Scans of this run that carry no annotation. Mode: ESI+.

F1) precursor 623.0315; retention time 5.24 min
{"peak_mz": [623.031,540.004,477.985,558.014,475.988,393.962,455.981,415.966,331.943,413.969,541.005,311.185,351.951,289.928,457.978,327.217,395.962,353.946],
 "ab": [100,76,28,23,15,15,13,10,9,9,8,8,6,5,4,4,4,4]}

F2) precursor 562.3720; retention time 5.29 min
{"peak_mz": [562.372,104.074,132.073,178.084,105.078],
 "ab": [100,71,25,8,3]}

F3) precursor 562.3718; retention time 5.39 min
{"peak_mz": [562.372,104.074,132.073,105.078],
 "ab": [100,64,20,3]}

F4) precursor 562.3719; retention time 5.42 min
{"peak_mz": [562.371,104.074,132.073,105.078],
 "ab": [100,66,21,4]}

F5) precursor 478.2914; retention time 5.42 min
{"peak_mz": [478.291,354.265,403.243,355.269,404.250,218.131,146.981,150.063,219.138,136.045,405.255],
 "ab": [100,84,24,21,15,12,9,6,5,5,4]}

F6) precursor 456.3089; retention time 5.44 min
{"peak_mz": [332.283,168.045,333.286,196.147,208.149,264.216,123.087,276.217,95.052,250.200,81.033,109.069,150.032,265.220],
 "ab": [100,30,24,24,23,18,18,9,8,7,6,6,5,5]}

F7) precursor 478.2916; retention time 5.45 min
{"peak_mz": [478.291,354.266,403.245,355.270,218.130,146.983,418.265,404.247,219.137,476.281,416.248,352.247,341.162,356.273,136.045,412.276,149.070,125.993],
 "ab": [100,95,35,21,12,12,11,10,9,8,8,7,6,6,6,5,5,5]}

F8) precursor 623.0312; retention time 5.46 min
{"peak_mz": [623.031,540.003,477.984,558.016,475.988,393.964,455.982,415.966,413.969,541.005,331.941,351.949,457.978,289.930],
 "ab": [100,79,28,25,16,15,12,11,10,10,10,5,5,4]}

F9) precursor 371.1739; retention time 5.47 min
{"peak_mz": [371.173,299.147,369.195,300.155,343.179,109.069,171.094,229.102,81.033,133.072,145.074,173.110,353.216,100.939,130.972,131.058,271.149,147.054],
 "ab": [100,17,13,3,2,1,1,1,1,1,1,1,1,1,1,1,1,1]}

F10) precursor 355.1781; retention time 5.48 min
{"peak_mz": [355.179,298.141,145.074,105.038,296.281,143.058,217.063,119.055,107.054,189.077,137.067,203.005,219.118,161.070,146.007,149.068,133.072,215.051],
 "ab": [100,16,14,12,11,9,9,9,9,9,8,8,8,7,7,7,7,7]}

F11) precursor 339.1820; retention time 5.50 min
{"peak_mz": [339.182,159.091,145.073,95.051,105.036,157.077,147.090,133.034,107.055,133.070,143.057,121.068,313.166,164.997,189.106,337.162,215.127,173.106],
 "ab": [100,3,3,3,3,3,2,2,2,2,2,2,2,2,2,2,2,1]}

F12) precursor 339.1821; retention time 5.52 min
{"peak_mz": [339.182,91.020,119.056,105.039,145.072,146.077,149.070,131.056,185.106,159.094,169.079,129.040,199.127,107.053,301.204,121.071,143.058,133.072],
 "ab": [100,7,6,6,6,5,5,5,5,5,4,4,4,4,4,4,4,3]}

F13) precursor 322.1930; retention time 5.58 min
{"peak_mz": [180.075,189.081,322.193,171.069,161.047,121.071,198.087,119.055,105.038,145.075,159.091,170.054,107.053,152.041,161.107,147.090,291.113,93.036],
 "ab": [100,62,37,32,10,8,7,7,6,6,6,6,5,5,5,4,4,4]}

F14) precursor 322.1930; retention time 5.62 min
{"peak_mz": [180.075,189.081,322.193,171.069,161.047,198.087,121.071,107.053,105.037,170.054,119.055,133.072,145.074,159.091,291.114,275.116,155.046],
 "ab": [100,65,40,31,10,8,8,6,6,5,5,5,5,5,5,4,4]}

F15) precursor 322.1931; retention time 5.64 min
{"peak_mz": [180.075,189.081,322.193,171.069,161.047,198.088,121.071,105.037,159.091,107.053,145.074,133.072,119.055,93.036,155.046,147.089,170.053,161.108],
 "ab": [100,63,35,24,10,9,9,8,7,6,6,6,5,5,5,5,4,4]}

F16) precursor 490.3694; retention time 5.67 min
{"peak_mz": [490.369,104.074,132.073,105.078],
 "ab": [100,49,17,3]}

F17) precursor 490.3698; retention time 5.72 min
{"peak_mz": [490.370,104.074,132.073,313.262,105.077,239.221],
 "ab": [100,82,27,9,5,4]}

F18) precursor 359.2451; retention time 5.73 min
{"peak_mz": [359.245,159.092,145.074,105.038,133.072,119.056,183.094,341.167,147.090,143.059,157.075,163.050,81.033,197.109,187.090,171.092,357.192,147.052],
 "ab": [100,35,33,31,30,28,24,23,23,23,22,21,20,20,19,18,18,18]}

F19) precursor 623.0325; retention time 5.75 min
{"peak_mz": [623.031,540.003,477.985,558.015,475.990,393.962,455.982,413.970,415.965,541.006,331.942,154.985,252.972,351.949,234.960,325.203,457.976,289.929],
 "ab": [100,84,35,28,21,18,17,14,12,10,10,10,8,6,6,5,5,5]}

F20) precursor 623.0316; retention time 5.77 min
{"peak_mz": [623.031,540.003,477.984,558.015,475.990,455.982,393.962,415.964,413.968,541.007,325.202,331.942,154.985,252.970,351.951,289.930,457.978,353.945],
 "ab": [100,80,31,24,17,16,15,11,11,10,10,9,9,8,7,6,5,4]}

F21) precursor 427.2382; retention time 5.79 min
{"peak_mz": [367.214,307.191,427.239,367.176,368.215,133.072,359.178,107.055,119.055,173.112,185.112,137.992,159.090,157.075,341.171,365.192,121.070,145.074],
 "ab": [100,41,39,29,28,16,13,13,12,12,11,11,10,10,10,9,9,9]}

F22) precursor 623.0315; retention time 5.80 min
{"peak_mz": [623.031,540.003,477.984,558.015,455.982,393.962,325.203,475.989,413.969,415.963,331.940,541.006,351.949,457.978,252.970,289.931,291.924,154.985],
 "ab": [100,83,29,25,16,15,15,14,12,11,10,9,7,6,6,5,4,4]}

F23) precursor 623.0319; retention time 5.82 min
{"peak_mz": [623.032,540.004,477.985,558.016,475.989,393.962,455.983,415.966,413.970,541.006,331.942,351.949,457.978,289.929,559.014,287.934,353.946,290.913],
 "ab": [100,93,37,33,22,22,16,14,13,13,10,8,6,5,5,4,4,4]}

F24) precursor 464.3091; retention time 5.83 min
{"peak_mz": [292.286,310.298,293.289,390.268,464.309,311.300,446.294,391.272,82.029],
 "ab": [100,63,31,19,16,16,11,6,4]}

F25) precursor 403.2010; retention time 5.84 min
{"peak_mz": [84.993,400.334,401.339,144.075,341.258,239.218,342.259,85.997],
 "ab": [100,66,30,18,15,7,6,5]}

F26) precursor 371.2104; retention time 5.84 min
{"peak_mz": [371.210,369.195,124.991,269.171,329.233,181.079,105.037,135.052,147.090,157.073,183.088,171.094,91.020,369.242,161.106,169.076,225.058,133.074],
 "ab": [100,55,37,17,11,7,6,6,6,5,5,5,5,5,4,4,4,4]}

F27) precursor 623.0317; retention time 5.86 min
{"peak_mz": [623.031,540.004,477.984,558.015,393.962,475.989,455.982,413.969,415.966,331.941,541.005,351.951,353.944,289.931,290.913],
 "ab": [100,85,33,26,17,17,13,11,10,10,8,5,4,4,4]}

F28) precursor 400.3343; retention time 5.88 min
{"peak_mz": [84.993,400.334,341.257,144.075,85.996,239.219,342.261],
 "ab": [100,64,15,14,6,5,5]}

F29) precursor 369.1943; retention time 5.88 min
{"peak_mz": [369.195,327.217,133.071,159.092,95.014,184.048,367.221,95.051,269.170,151.086,145.072,171.094,167.064,183.096,181.077,213.064,139.083,157.079],
 "ab": [100,21,11,11,10,9,8,7,7,7,6,6,6,6,6,6,6,6]}

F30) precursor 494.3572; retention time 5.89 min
{"peak_mz": [184.050,494.356,104.074,124.970,240.080,86.061,181.002,313.259,239.220,166.038,95.051,185.052,119.056,314.269,240.222,105.078,359.176,264.259],
 "ab": [100,79,62,23,20,18,17,17,13,11,9,9,6,5,5,5,5,4]}

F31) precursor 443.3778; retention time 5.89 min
{"peak_mz": [115.055,116.039,70.027,407.353,133.070,385.224,116.063,426.353,107.053,325.198,383.217,141.039,408.341,105.038,169.080,104.074,441.250,161.109],
 "ab": [100,36,20,17,14,13,12,10,10,9,7,7,7,7,7,6,6,6]}

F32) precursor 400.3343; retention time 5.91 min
{"peak_mz": [84.993,400.334,341.259,144.075,239.218,95.052,85.997,398.261],
 "ab": [100,60,16,8,6,5,4,4]}

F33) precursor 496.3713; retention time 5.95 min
{"peak_mz": [104.074,184.050,496.371,124.970,86.060,105.079,494.353,332.281,185.051],
 "ab": [100,71,56,22,18,8,6,5,5]}

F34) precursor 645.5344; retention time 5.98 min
{"peak_mz": [520.506,502.495,264.253,503.498,327.217,521.510,325.201,280.249,265.254,341.199,326.204,518.489,339.182,328.222,500.479,522.514,329.231,281.253],
 "ab": [100,98,74,40,39,35,35,32,20,18,17,16,15,15,14,12,10,9]}

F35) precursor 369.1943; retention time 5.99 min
{"peak_mz": [369.195,296.318,326.331,119.055,289.132,133.072,131.054,161.106,225.144,327.336,129.041,309.208,109.072,147.089,367.212,173.107,213.143,231.052],
 "ab": [100,52,42,20,12,11,11,10,8,8,8,8,8,8,7,7,7,7]}

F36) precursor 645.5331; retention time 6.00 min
{"peak_mz": [520.505,502.495,264.252,327.216,503.498,521.507,325.200,280.249,326.207,341.198,518.488,265.254,500.477,522.515,328.222,329.230,643.394,339.179],
 "ab": [100,89,82,49,39,30,27,26,23,19,19,15,14,12,9,9,8,7]}

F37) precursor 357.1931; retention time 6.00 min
{"peak_mz": [312.314,313.316,355.213,357.193,355.271,355.176,119.057,310.297,181.077,311.298,163.050],
 "ab": [100,16,15,15,13,13,8,6,6,5,5]}

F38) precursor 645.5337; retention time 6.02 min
{"peak_mz": [520.507,502.494,264.253,327.218,521.510,503.499,280.249,325.200,518.488,500.480,265.257,341.198,522.514,504.505,326.204,262.236,328.220,643.441],
 "ab": [100,91,85,41,35,34,32,21,19,14,13,11,10,10,9,8,8,8]}

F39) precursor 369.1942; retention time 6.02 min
{"peak_mz": [369.193,296.319,133.072,93.035,325.198,294.302,327.215,326.324,199.126,143.060,159.095,109.071,119.055,121.072,147.086,367.216,283.246,106.042],
 "ab": [100,21,14,12,11,11,11,10,10,10,10,9,9,9,9,9,8,8]}

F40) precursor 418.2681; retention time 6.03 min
{"peak_mz": [418.268,354.266,218.132,355.270,150.062,219.140,403.242,286.198,171.008,136.043],
 "ab": [100,44,21,8,6,3,3,3,2,2]}

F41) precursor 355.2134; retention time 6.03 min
{"peak_mz": [355.213,312.313,93.036,133.074,353.200,157.072,184.053,135.051,166.054,107.054,119.054,95.052,152.035,145.073,121.073,149.071,91.020,159.093],
 "ab": [100,16,5,5,4,4,4,3,3,3,3,3,3,3,2,2,2,2]}

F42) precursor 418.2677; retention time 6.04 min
{"peak_mz": [418.268,354.267,218.132,355.270,150.062,219.138,403.244,136.044,286.199,198.036,155.983],
 "ab": [100,41,20,10,6,5,4,3,3,2,2]}

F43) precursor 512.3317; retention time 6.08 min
{"peak_mz": [98.951,154.984,172.997,327.312,88.004,402.253,425.297,85.066,106.018,185.993,75.007,407.284,104.075,478.325,306.301,328.320,210.029,324.314],
 "ab": [100,80,55,37,36,34,23,19,16,16,16,14,12,11,10,9,9,7]}

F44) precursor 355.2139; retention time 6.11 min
{"peak_mz": [355.214,353.196,157.078,105.036,121.071,145.077,131.059,95.051,147.090,161.071,212.086,160.098,213.140,159.095,109.071,133.072,143.060,346.178],
 "ab": [100,16,10,8,8,7,7,7,6,5,5,5,5,5,5,5,5,5]}

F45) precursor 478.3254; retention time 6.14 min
{"peak_mz": [476.294,306.303,324.316,478.323,364.162,307.306,114.060,96.046,404.286,325.317,378.215,194.033,460.308,184.044,266.086,476.378,461.319,418.249],
 "ab": [100,92,68,37,28,27,27,24,23,16,15,15,14,11,10,9,8,8]}

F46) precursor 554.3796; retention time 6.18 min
{"peak_mz": [258.094,104.075,240.082,520.372,184.050,181.003,124.971,521.377,86.061,259.096,166.038],
 "ab": [100,58,55,44,32,27,22,14,9,8,5]}

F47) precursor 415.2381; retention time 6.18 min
{"peak_mz": [415.238,355.214,356.219,397.336,165.066],
 "ab": [100,42,8,2,2]}

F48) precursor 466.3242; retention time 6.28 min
{"peak_mz": [294.302,312.313,295.305,466.323,392.285,313.317,448.312,154.985],
 "ab": [100,25,25,9,6,6,6,5]}

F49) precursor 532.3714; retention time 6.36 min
{"peak_mz": [473.296,474.299,104.074,532.372,146.955,86.061],
 "ab": [100,26,24,14,6,4]}

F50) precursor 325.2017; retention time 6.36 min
{"peak_mz": [325.200,184.051,104.075,119.054,159.090,145.073,197.110,171.091,105.037,252.937,182.086,180.934,121.069,135.088,157.078,149.070,282.304,185.110],
 "ab": [100,11,10,6,6,6,6,5,5,5,4,4,4,4,4,3,3,3]}

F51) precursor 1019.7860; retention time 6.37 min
{"peak_mz": [510.389,511.393,1019.783,104.075,532.370],
 "ab": [100,25,14,14,8]}

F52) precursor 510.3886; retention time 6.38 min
{"peak_mz": [104.074,184.051,510.389,124.970,86.061,105.077,185.054,166.038],
 "ab": [100,81,60,23,14,7,5,4]}

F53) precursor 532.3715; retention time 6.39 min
{"peak_mz": [473.295,474.299,104.075,532.377,146.955,86.061],
 "ab": [100,27,23,18,6,4]}

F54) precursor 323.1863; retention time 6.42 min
{"peak_mz": [323.185,119.055,105.037,171.093,107.053,93.036,109.069,173.070,133.073,187.126,185.110,175.086,211.120,158.081,277.094,184.050,149.108,109.035],
 "ab": [100,9,7,5,5,4,4,4,4,3,3,3,3,3,3,2,2,2]}

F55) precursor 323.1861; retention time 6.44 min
{"peak_mz": [323.186,189.080,95.053,157.075,123.087,121.070,215.123,107.055,145.073,105.036,81.034,131.058,161.108,147.027,179.047,143.057,119.051,159.090],
 "ab": [100,2,2,2,2,2,1,1,1,1,1,1,1,1,1,1,1,1]}

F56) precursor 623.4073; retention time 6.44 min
{"peak_mz": [323.186,324.190,341.198,342.201],
 "ab": [100,24,21,5]}

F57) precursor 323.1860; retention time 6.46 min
{"peak_mz": [323.186,173.110,171.069,215.121,282.298,159.089,149.106,145.073,137.068,81.032,180.076,170.084,151.087,135.046,225.146,157.074,245.089,105.036],
 "ab": [100,2,2,2,1,1,1,1,1,1,1,1,1,1,1,1,1,1]}

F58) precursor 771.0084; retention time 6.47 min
{"peak_mz": [620.398,620.900,621.402,479.295,283.191,215.123,479.796,184.051,488.300,488.800,621.903,375.174,445.262,639.371,480.299,470.290,357.164,471.296],
 "ab": [100,99,49,41,34,32,31,23,21,17,16,15,13,12,12,12,11,8]}

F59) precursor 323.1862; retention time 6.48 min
{"peak_mz": [323.186,105.040,187.122,133.073,159.092,131.055,118.987,81.033,185.075,175.135,119.055,153.049,107.052,255.197,186.204,175.088,209.115,123.050],
 "ab": [100,5,4,3,3,3,3,3,3,3,3,3,2,2,2,2,2,2]}

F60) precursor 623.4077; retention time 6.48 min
{"peak_mz": [323.186,324.190,341.198,540.004,342.201,325.199],
 "ab": [100,22,21,8,5,5]}

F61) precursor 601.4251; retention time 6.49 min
{"peak_mz": [301.203,283.192,149.107,121.071,255.194,215.123,135.088,95.051,175.088,165.067,145.074,177.068,153.065,107.054,302.206,187.126,219.118,227.159],
 "ab": [100,67,49,45,44,34,30,29,25,25,24,24,22,21,20,20,19,18]}

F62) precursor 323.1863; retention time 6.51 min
{"peak_mz": [323.187,107.054,109.068,119.054,145.075,147.091,105.038,159.089,185.109,161.109,183.091,135.052,157.073,227.161,93.037,133.073,282.305,174.111],
 "ab": [100,20,15,14,13,13,13,9,8,8,7,7,7,7,7,6,5,5]}

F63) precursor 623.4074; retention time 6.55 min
{"peak_mz": [540.004,323.186,477.985,558.015,475.991,455.982,393.964,413.969,324.190,415.967,541.008,341.198,331.942,351.949,184.051,325.200,457.977,289.929],
 "ab": [100,50,39,31,21,20,19,12,11,10,10,10,9,8,7,7,6,6]}

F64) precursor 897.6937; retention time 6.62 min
{"peak_mz": [391.274,317.294,450.350,392.277,318.297,93.019,451.354,471.322,428.367,85.065,75.009,395.307,533.299,104.074,894.576],
 "ab": [100,82,71,29,24,22,19,16,10,6,6,5,5,4,4]}

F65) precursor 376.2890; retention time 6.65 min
{"peak_mz": [330.281,294.302,332.278,331.284,295.306,84.045,333.282],
 "ab": [100,51,28,16,8,6,4]}

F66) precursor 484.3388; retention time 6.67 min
{"peak_mz": [484.339,360.314,409.292,146.982,410.297,361.317,136.045,440.281,338.332,411.297,150.063,220.147,481.329],
 "ab": [100,32,17,13,11,6,4,3,3,2,2,2,2]}

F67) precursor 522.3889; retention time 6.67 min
{"peak_mz": [522.389,184.051,104.074,124.970,240.082,181.003,86.061,166.039,185.054,105.078],
 "ab": [100,91,67,32,29,25,11,7,5,5]}

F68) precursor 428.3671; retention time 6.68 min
{"peak_mz": [84.993,428.367,369.291,144.075,267.252,85.996],
 "ab": [100,90,19,13,5,5]}

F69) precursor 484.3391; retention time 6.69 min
{"peak_mz": [484.339,360.314,409.292,146.982,410.296,361.316,136.045,411.299,440.281,338.329,150.063,220.148,206.130,458.291],
 "ab": [100,33,18,15,12,9,4,3,3,3,2,2,1,1]}

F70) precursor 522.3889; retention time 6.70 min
{"peak_mz": [522.389,184.051,104.074,124.970,240.083,181.002,86.061,166.038,105.079,519.259],
 "ab": [100,84,72,30,27,19,14,7,5,5]}

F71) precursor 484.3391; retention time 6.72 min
{"peak_mz": [484.338,360.313,409.292,410.295,146.981,136.045,361.316,150.063,411.299,206.131,122.027,137.050,164.079,119.057,481.262,341.162],
 "ab": [100,43,22,18,14,9,7,4,4,4,2,2,2,2,2,2]}

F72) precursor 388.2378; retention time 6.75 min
{"peak_mz": [340.346,294.301,308.319,341.350,388.238,98.063,84.044,341.166,295.305,342.350,309.325],
 "ab": [100,34,22,20,17,12,11,10,7,5,4]}

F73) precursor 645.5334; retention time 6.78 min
{"peak_mz": [520.506,502.495,264.252,503.497,280.249,521.510,344.341,500.478,265.255,518.492,262.238,522.517,643.427,345.346,281.253,504.502,135.088,256.247],
 "ab": [100,88,80,37,35,34,33,17,16,15,14,10,8,7,7,6,6,5]}

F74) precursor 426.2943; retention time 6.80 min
{"peak_mz": [426.294,84.993,362.293,138.024,346.298,367.175,369.291,139.032,144.075,363.294,264.178,152.044,411.267,347.307,222.126,208.110,166.061,159.091],
 "ab": [100,24,19,9,6,5,4,4,3,3,3,3,2,2,2,2,2,2]}

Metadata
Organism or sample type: Sarcophyton glaucum
Instrument: maXis
Sample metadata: latitude and longitude as deposited: 7.08 N, 134.26 E; material: soft coral tissue, dried; genotype: clade D; extract: dichloromethane-methanol (1:1); method: C18 reverse phase, ESI positive, maXis
Title: Sarcophyton coral samples from Palau
Tags: coral
Repository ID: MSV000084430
